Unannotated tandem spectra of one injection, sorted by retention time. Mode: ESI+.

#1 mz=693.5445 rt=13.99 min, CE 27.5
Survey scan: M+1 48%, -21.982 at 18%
m/z 67.0118  4 / 77.0601  6 / 91.9507  24 / 307.0172  6 / 693.5453  100.

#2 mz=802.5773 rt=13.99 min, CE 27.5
m/z 86.0967  4 / 184.0740  100.

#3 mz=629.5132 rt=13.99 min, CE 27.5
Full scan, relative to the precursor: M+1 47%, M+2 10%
m/z 51.9886  9 / 61.9555  7 / 76.1065  11 / 91.9491  36 / 111.0733  12 / 153.0475  11 / 164.0581  10 / 259.2433  10 / 473.3811  13 / 629.5112  100.

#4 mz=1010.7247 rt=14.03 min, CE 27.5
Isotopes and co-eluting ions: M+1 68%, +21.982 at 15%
m/z 91.9519  55 / 118.9568  12 / 172.9005  18 / 219.1758  36 / 245.1396  15 / 512.0260  15 / 651.5361  100 / 716.7916  17 / 874.5775  34.

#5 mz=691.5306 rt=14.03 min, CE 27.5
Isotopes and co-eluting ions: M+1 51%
m/z 56.0186  15 / 91.9519  81 / 149.1348  20 / 313.1241  20 / 340.8304  21 / 691.5284  100.

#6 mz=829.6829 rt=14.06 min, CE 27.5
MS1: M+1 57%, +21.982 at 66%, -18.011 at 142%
m/z 86.0968  4 / 91.9529  9 / 184.0740  100 / 466.5292  3.

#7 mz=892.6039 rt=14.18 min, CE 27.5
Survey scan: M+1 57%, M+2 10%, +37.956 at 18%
m/z 86.0968  33 / 91.9510  84 / 99.1137  15 / 119.0000  15 / 146.9820  100 / 184.0741  98 / 236.9137  17 / 549.2729  18 / 571.6434  18 / 576.2099  17 / 641.5476  86 / 824.5796  21.

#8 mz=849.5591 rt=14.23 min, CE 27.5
m/z 86.0967  4 / 184.0740  100 / 185.0775  11 / 849.5552  3.

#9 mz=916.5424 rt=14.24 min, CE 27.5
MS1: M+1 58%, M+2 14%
m/z 91.9508  27 / 167.9811  14 / 180.1007  7 / 224.1220  6 / 504.7622  8 / 550.3655  7 / 701.0402  8 / 848.5562  100.

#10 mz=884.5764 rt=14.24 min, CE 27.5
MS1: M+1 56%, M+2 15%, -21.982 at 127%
m/z 91.9485  21 / 91.9547  18 / 243.9967  18 / 437.3109  9 / 491.4303  10 / 884.5788  100.

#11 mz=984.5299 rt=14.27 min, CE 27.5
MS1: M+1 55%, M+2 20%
m/z 91.9495  30 / 151.9891  7 / 167.9805  9 / 388.6722  8 / 403.2075  7 / 498.5164  8 / 848.5552  100.

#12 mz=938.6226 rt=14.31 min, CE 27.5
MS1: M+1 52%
m/z 86.0968  29 / 91.9495  80 / 146.9831  37 / 160.1860  26 / 218.2127  23 / 415.6908  29 / 687.5718  53 / 705.0941  30 / 811.5569  100.

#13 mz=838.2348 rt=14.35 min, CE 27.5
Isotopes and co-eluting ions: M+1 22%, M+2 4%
m/z 91.0580  12 / 91.9516  37 / 117.8378  10 / 129.8833  11 / 136.9794  11 / 146.9824  11 / 184.0742  100 / 241.0918  10 / 357.0700  15 / 802.7122  11.

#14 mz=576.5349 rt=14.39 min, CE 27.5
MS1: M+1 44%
m/z 60.9439  18 / 71.1027  21 / 91.9520  100 / 92.1153  21 / 172.0306  23 / 187.1605  21 / 258.2608  23 / 306.7770  22 / 426.9309  25.

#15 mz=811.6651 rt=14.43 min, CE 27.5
m/z 86.0966  4 / 91.9526  8 / 184.0739  100 / 185.0777  8.

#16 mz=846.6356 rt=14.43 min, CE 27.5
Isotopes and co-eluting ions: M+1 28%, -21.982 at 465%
m/z 86.0965  10 / 91.9525  35 / 146.9824  17 / 184.0737  100 / 620.6990  10 / 721.6970  9 / 821.5435  10.

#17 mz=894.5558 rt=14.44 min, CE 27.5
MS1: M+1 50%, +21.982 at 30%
m/z 91.9529  13 / 167.9805  8 / 184.0736  14 / 319.8341  9 / 348.8466  9 / 753.3574  12 / 779.4794  8 / 826.5709  100.

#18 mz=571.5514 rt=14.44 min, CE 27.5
m/z 57.0704  100 / 71.0859  61 / 81.0702  49 / 83.0860  40 / 85.1016  41 / 91.9525  83 / 95.0857  60 / 109.0058  31 / 113.9175  31 / 200.0788  33 / 226.8269  32 / 358.0621  32 / 571.5510  97.

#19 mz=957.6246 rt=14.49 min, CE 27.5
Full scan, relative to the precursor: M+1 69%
m/z 91.9503  100 / 101.9376  19 / 224.9497  23 / 254.7139  21 / 286.8080  25 / 638.5843  96 / 762.5749  57 / 821.6560  28.

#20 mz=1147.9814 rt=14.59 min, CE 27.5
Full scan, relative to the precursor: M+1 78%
m/z 91.9483  7 / 91.9543  8 / 121.8830  4 / 174.1520  4 / 409.2577  4 / 419.1570  4 / 553.4595  24 / 616.3911  4 / 617.5141  100 / 960.6154  4 / 1003.7234  5 / 1008.1342  5.

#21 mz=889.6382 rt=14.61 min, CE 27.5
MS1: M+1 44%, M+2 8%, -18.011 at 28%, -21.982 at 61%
m/z 67.0273  8 / 86.0967  16 / 89.9402  8 / 91.9516  41 / 116.8623  8 / 120.0549  8 / 139.8848  8 / 146.9822  17 / 147.1427  11 / 326.0889  9 / 555.5394  10 / 638.5856  100 / 762.5832  52 / 821.6555  11.

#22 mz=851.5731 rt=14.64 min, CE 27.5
m/z 86.0967  4 / 184.0739  100 / 185.0774  11 / 851.5722  8.

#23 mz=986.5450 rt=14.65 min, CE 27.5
m/z 76.8903  5 / 79.0633  4 / 85.0444  4 / 91.9534  16 / 167.9812  11 / 219.1757  13 / 327.1153  5 / 341.3058  25 / 433.8671  5 / 493.0710  6 / 521.1926  6 / 627.5363  26 / 850.5734  100 / 928.1987  6 / 979.3073  7.

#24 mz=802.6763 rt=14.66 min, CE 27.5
m/z 91.9540  3 / 184.0739  100 / 185.0775  11 / 186.0780  3.

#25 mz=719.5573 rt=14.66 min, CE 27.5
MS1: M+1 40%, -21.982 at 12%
m/z 87.9079  21 / 90.0951  19 / 91.9504  95 / 91.9555  37 / 184.0739  36 / 433.9989  25 / 719.5567  100.

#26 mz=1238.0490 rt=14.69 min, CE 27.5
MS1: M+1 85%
m/z 91.9484  8 / 91.9543  9 / 102.9485  4 / 287.0523  4 / 396.8730  4 / 513.1681  4 / 538.4346  4 / 575.5909  4 / 617.5145  55 / 643.4252  5 / 643.5300  100 / 652.5999  7 / 1069.9178  5.

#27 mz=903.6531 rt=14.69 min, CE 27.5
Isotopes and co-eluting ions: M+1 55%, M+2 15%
m/z 86.0968  25 / 91.9504  8 / 146.9822  17 / 184.0735  3 / 612.6006  3 / 652.6024  100 / 776.5947  58 / 835.6675  15.

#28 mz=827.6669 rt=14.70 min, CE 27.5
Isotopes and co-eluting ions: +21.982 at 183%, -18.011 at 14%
m/z 86.0963  5 / 91.9482  5 / 91.9539  5 / 184.0739  100 / 185.0773  23 / 186.0787  9.

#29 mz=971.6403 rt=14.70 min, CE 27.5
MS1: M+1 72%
m/z 74.0524  4 / 86.0966  21 / 91.9504  12 / 146.9826  16 / 229.7482  4 / 246.1457  4 / 305.2188  4 / 482.1702  5 / 652.6014  100 / 776.5944  47 / 835.6654  9.

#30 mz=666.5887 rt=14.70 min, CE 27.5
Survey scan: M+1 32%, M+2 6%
m/z 57.0340  49 / 57.0704  95 / 71.0857  96 / 85.1015  81 / 91.9480  55 / 91.9536  100 / 192.2192  27 / 630.4301  31.

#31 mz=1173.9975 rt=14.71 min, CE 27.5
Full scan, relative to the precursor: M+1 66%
m/z 91.9486  100 / 91.9548  90 / 283.1894  39 / 319.2726  37 / 643.5243  91.

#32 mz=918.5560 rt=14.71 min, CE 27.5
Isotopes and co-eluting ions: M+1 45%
m/z 86.0965  23 / 91.9546  36 / 146.9824  27 / 184.0741  100 / 188.9236  19 / 653.6050  48 / 777.5933  34 / 787.0869  18 / 821.1893  20 / 850.5762  94.

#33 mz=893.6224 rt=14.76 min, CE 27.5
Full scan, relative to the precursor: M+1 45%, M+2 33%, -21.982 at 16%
m/z 74.9206  8 / 86.0969  19 / 91.9539  22 / 146.9817  9 / 184.0740  47 / 652.6029  100 / 776.5966  73 / 825.5567  14 / 835.6620  20.

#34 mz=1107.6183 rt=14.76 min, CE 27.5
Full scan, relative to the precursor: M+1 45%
m/z 91.9505  69 / 146.9821  26 / 190.8994  16 / 379.0349  17 / 543.7842  18 / 625.1326  17 / 629.2867  18 / 652.6043  100 / 776.5889  83 / 835.6635  39 / 900.8478  19.

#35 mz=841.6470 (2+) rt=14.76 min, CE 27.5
m/z 137.8005  3 / 184.0738  100 / 185.0775  13 / 326.0008  6 / 442.5782  6 / 458.6720  6 / 515.6608  7 / 1010.3395  9.

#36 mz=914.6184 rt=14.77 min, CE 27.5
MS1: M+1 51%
m/z 86.0966  36 / 91.9527  100 / 98.9652  23 / 132.8220  25 / 242.0713  26 / 256.0038  29 / 527.0426  29 / 630.3755  37 / 663.5626  40 / 787.5600  68.

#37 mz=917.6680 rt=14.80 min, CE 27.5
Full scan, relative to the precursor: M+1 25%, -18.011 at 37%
m/z 86.0968  22 / 91.9477  14 / 91.9541  30 / 146.9822  11 / 164.0866  7 / 184.0737  82 / 185.0771  10 / 201.1439  7 / 278.8678  9 / 509.3405  8 / 652.6016  100 / 774.2353  8 / 776.5961  52 / 835.6678  13 / 870.1360  9.

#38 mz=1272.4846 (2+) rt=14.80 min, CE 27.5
m/z 179.2944  5 / 180.1074  5 / 211.7504  6 / 258.1471  7 / 308.5091  7 / 652.6029  100 / 653.6062  58 / 654.6099  15 / 776.5928  82 / 777.6011  55 / 778.6037  19 / 835.6684  50 / 836.6747  34 / 837.6755  13.

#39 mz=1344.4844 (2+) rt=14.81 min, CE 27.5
m/z 205.9085  5 / 217.0069  5 / 279.9356  5 / 347.4276  6 / 375.7643  6 / 652.6029  77 / 653.6057  19 / 776.5966  100 / 777.5985  23 / 835.6661  71 / 836.6705  23 / 941.2252  8 / 998.2352  9 / 1493.6820  8 / 1727.9631  8.

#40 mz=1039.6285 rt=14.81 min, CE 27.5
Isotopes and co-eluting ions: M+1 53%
m/z 86.0967  30 / 91.9482  19 / 91.9543  21 / 376.7409  11 / 591.7484  12 / 652.6030  100 / 712.2117  12 / 776.5964  95 / 835.6700  27.

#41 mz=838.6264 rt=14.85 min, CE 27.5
m/z 71.0731  3 / 86.0967  40 / 87.1001  11 / 91.9506  10 / 146.9822  48 / 147.9852  6 / 148.9866  5 / 184.0737  21 / 653.6071  27 / 654.6102  43 / 655.6149  100 / 778.5944  7 / 779.4847  3 / 779.6042  37.

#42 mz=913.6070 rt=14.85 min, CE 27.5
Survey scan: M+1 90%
m/z 86.0965  30 / 91.9524  95 / 107.9798  22 / 210.0159  25 / 256.0066  37 / 570.2994  100 / 629.3742  40 / 684.5557  30 / 765.1906  28.

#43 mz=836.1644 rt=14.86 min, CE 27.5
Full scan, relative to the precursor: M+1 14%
m/z 86.0968  27 / 91.9481  7 / 91.9547  6 / 146.9821  22 / 612.6092  3 / 652.6021  100 / 653.6050  30 / 776.5978  32 / 777.5999  9.

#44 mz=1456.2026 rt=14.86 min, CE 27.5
m/z 108.9736  10 / 403.7643  13 / 435.2101  12 / 617.0386  14 / 652.6025  100 / 653.6098  66 / 776.5905  50 / 777.5868  38 / 835.6635  34 / 836.6704  22 / 864.0916  14.

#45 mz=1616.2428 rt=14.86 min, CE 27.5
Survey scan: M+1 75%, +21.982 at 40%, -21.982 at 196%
m/z 117.1197  12 / 132.8355  11 / 175.0994  13 / 184.0735  29 / 284.7007  15 / 652.6012  100 / 653.6059  63 / 776.5991  48 / 777.6008  38 / 1385.4878  24 / 1431.7695  23.

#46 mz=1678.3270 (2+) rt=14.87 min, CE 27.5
m/z 306.9550  11 / 652.6040  89 / 653.6073  47 / 776.5986  100 / 777.5967  39 / 835.6713  80 / 836.6711  50 / 914.9517  15 / 952.7095  15 / 991.6299  15 / 2915.8306  17.

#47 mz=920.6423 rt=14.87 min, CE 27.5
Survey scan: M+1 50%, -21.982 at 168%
m/z 86.0969  29 / 90.8602  13 / 91.9489  26 / 184.0744  29 / 214.8161  14 / 249.0974  14 / 276.1503  15 / 352.7721  19 / 467.6942  16 / 652.6000  100 / 776.5854  56 / 835.6705  21.

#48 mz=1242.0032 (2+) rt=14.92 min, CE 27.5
m/z 652.6023  100 / 653.6051  27 / 776.5953  94 / 777.5985  28 / 835.6689  55 / 836.6714  20.

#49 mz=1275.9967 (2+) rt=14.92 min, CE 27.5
m/z 652.6020  100 / 652.7120  5 / 653.6042  25 / 776.5963  100 / 777.6000  33 / 835.6692  81 / 836.6709  24 / 1733.4999  4.

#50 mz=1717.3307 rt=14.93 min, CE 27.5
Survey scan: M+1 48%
m/z 122.1128  3 / 139.4655  3 / 146.9819  11 / 170.4362  3 / 239.6599  4 / 247.3806  5 / 269.1132  5 / 366.7929  5 / 463.2429  6 / 497.5898  5 / 596.9885  5 / 652.6021  100 / 653.6085  38 / 685.7085  6 / 776.5957  84 / 777.5961  43 / 835.6639  39 / 836.6733  20.

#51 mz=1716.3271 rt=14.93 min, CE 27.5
m/z 146.9817  7 / 173.1942  4 / 246.1858  5 / 526.7667  6 / 543.4582  6 / 652.6024  100 / 776.5981  69 / 835.6672  37.

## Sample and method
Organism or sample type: Mus musculus
Instrument: Thermo Q Exactive Orbitrap
Run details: treatment: vehicle; medium: control diet; material: blood plasma; diet: ctrl; sample source: Plasma
Project: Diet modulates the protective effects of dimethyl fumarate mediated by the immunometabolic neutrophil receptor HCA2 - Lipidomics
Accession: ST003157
